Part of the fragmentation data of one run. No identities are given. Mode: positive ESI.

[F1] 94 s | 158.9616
W (≤ 8 %)	96.985,98.047,116.054,117.933,118.068,121.087,131.049
M (8–33 %)	101.057,103.053,104.054,115.052,129.054,131.068,142.062,143.071,144.078,146.095
S (> 33 %)	130.064

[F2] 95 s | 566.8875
M (8–33 %)	99.026,105.071,116.070,284.113,353.264,373.190,398.166,426.727,478.583,520.925
S (> 33 %)	148.075,283.074,283.107,303.100,304.099,380.425,441.294,459.181

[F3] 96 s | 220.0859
W (≤ 8 %)	97.967,98.063,103.052,117.934,165.069,193.095,202.078,207.032
M (8–33 %)	189.069,190.079,220.086
S (> 33 %)	191.086,192.092

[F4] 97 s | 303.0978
M (8–33 %)	105.031,105.069,130.065,196.097,203.084,204.087,206.105,218.136,220.090,246.131,287.153
S (> 33 %)	98.058,120.080,193.096,200.105,217.133,221.090,245.128

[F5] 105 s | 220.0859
W (≤ 8 %)	115.053,119.047,193.096
M (8–33 %)	165.070,189.069,190.077
S (> 33 %)	191.085,192.092

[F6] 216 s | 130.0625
W (≤ 8 %)	106.047,117.055
M (8–33 %)	95.048,102.044,103.053,105.047
S (> 33 %)	130.064

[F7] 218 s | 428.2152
W (≤ 8 %)	302.144,316.146,356.181
M (8–33 %)	101.069,183.149,269.108,296.161,314.171,338.848,366.174,380.673,397.165,422.882,423.214,428.215
S (> 33 %)	217.118,380.172,422.214

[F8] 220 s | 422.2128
W (≤ 8 %)	116.069,120.080,141.112,150.028,189.055,217.120,275.164,277.825,296.158,302.152,416.227,419.217,419.724
M (8–33 %)	127.146,214.127,371.195
S (> 33 %)	149.023,213.123

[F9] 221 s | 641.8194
W (≤ 8 %)	110.070,207.086,327.169,397.169,419.833,429.199,436.265,534.759,542.789
M (8–33 %)	217.117,269.105,315.171,380.169,485.738,533.769,534.268
S (> 33 %)	314.172,641.823

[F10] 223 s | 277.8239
W (≤ 8 %)	103.019,115.053,129.101,130.085,190.077
M (8–33 %)	110.069,120.080,193.096,202.078,203.085,204.092,205.101,219.080,221.092,235.112
S (> 33 %)	191.085,192.093,220.088

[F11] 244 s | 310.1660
W (≤ 8 %)	105.054,110.069,251.120,308.102,310.165
M (8–33 %)	116.070,120.079,129.101,130.085,147.111,165.065,181.076,217.133,226.154,245.127,245.168
S (> 33 %)	104.051,244.165

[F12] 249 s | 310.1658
W (≤ 8 %)	101.105,105.054,165.065,251.120,286.165,300.172,310.167
M (8–33 %)	120.079,129.101,130.086,147.112,217.133,226.154,245.128,245.167
S (> 33 %)	104.051,244.165

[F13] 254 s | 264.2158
W (≤ 8 %)	100.074,105.068,115.095,129.101,150.129,185.167,193.097,216.070,218.082,244.087
M (8–33 %)	142.086,192.091,213.160,219.093,220.089
S (> 33 %)	114.090,217.075,262.097

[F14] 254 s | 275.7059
M (8–33 %)	95.059,107.048,110.069,112.085,116.068,122.069,129.101,136.074,142.085,144.080,166.085,191.085,192.093,219.081,220.087,225.170
S (> 33 %)	114.090,120.079

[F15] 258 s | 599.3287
W (≤ 8 %)	213.124,215.137,223.120,228.171,320.171,439.245
M (8–33 %)	116.069,183.123,183.149,211.144,268.166,294.181,313.196,427.255,482.298
S (> 33 %)	217.119,312.191,599.330

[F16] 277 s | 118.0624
W (≤ 8 %)	95.085,102.999,104.049,105.054,106.002,114.032,115.052
M (8–33 %)	95.046,105.043,114.089
S (> 33 %)	103.054,118.063

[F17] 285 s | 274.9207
M (8–33 %)	97.099,107.084,109.063,109.099,123.116,124.086,126.091,129.101,144.080,167.155,195.146,255.199,273.068,273.167
S (> 33 %)	95.084,128.104,220.145,254.198

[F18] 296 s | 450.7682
M (8–33 %)	185.164,197.128,211.141,213.160,217.133,230.114,287.133,336.694,337.222,345.701,365.217,411.298
S (> 33 %)	116.069,244.128,376.239,429.308,447.318,450.764

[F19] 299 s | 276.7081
W (≤ 8 %)	109.101,110.071,116.069,120.078,126.089,130.064,191.084,202.075,231.082,263.107
M (8–33 %)	95.083,129.101,151.086,203.084,205.100,235.112
S (> 33 %)	192.093,220.088

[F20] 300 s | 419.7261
W (≤ 8 %)	133.059,240.170,338.226,366.221
M (8–33 %)	155.080,183.149,213.086,217.133,231.116,245.128,252.134,337.223,365.218,399.202
S (> 33 %)	230.113

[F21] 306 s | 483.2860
W (≤ 8 %)	308.196,367.215,376.221,415.743,417.740,474.782,483.287
M (8–33 %)	183.149,211.144,216.142,316.187,474.282
S (> 33 %)	215.139

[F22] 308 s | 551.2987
W (≤ 8 %)	155.117,250.116,360.190,360.947,540.911,547.416
M (8–33 %)	201.143,213.124,228.134,229.155,326.207,341.770,438.738,551.299
S (> 33 %)	200.139,215.138,437.736,438.236

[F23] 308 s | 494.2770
M (8–33 %)	120.079,183.149,217.132,229.100,263.139,360.194,389.211,492.233
S (> 33 %)	116.069,211.142,213.123,215.138,229.154,376.168,437.736,438.237,491.233,494.277

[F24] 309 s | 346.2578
W (≤ 8 %)	115.093,141.112,328.249,343.274
M (8–33 %)	143.088,185.164,186.168,214.162,236.195,244.213,245.216
S (> 33 %)	114.090,142.085,213.160,326.243,327.246,342.272,342.773

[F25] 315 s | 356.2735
W (≤ 8 %)	120.079,223.119,257.196,294.893,326.279,342.053,350.271,354.271
M (8–33 %)	116.069,129.101,155.104,169.103,230.157,240.145,291.163,337.196,356.275
S (> 33 %)	229.154

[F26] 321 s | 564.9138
W (≤ 8 %)	226.117,261.126,360.193,378.284,428.218,563.324
M (8–33 %)	116.069,129.101,213.123,215.138,229.154,230.113,244.128,245.128,372.276,557.908,558.409
S (> 33 %)	564.916

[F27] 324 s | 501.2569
W (≤ 8 %)	133.060,136.075,173.128,183.149,215.139,233.128,261.123,337.223,365.218,501.261
M (8–33 %)	116.069,213.087,231.116
S (> 33 %)	230.113

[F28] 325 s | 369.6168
W (≤ 8 %)	97.099,269.701,298.274,326.244,353.940,354.272,363.947,366.955
M (8–33 %)	257.197,294.891,295.226,359.948,360.282
S (> 33 %)	129.101,365.952,366.286

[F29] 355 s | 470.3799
W (≤ 8 %)	114.090,129.101,140.088,142.086,374.289,385.291,470.382
M (8–33 %)	238.163
S (> 33 %)	139.085,237.159

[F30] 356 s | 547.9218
W (≤ 8 %)	116.069,129.101,183.149,211.143,243.180,257.197,312.287,324.226,342.238,374.289,378.285,378.786,385.292,538.917,539.414,539.919
M (8–33 %)	229.154
S (> 33 %)	547.923

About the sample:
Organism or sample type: Xenorhabdus
Mass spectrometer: impact
Preparation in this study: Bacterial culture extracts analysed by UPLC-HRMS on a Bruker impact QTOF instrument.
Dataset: Xenorhabdus Photorhabdus GoetheUni
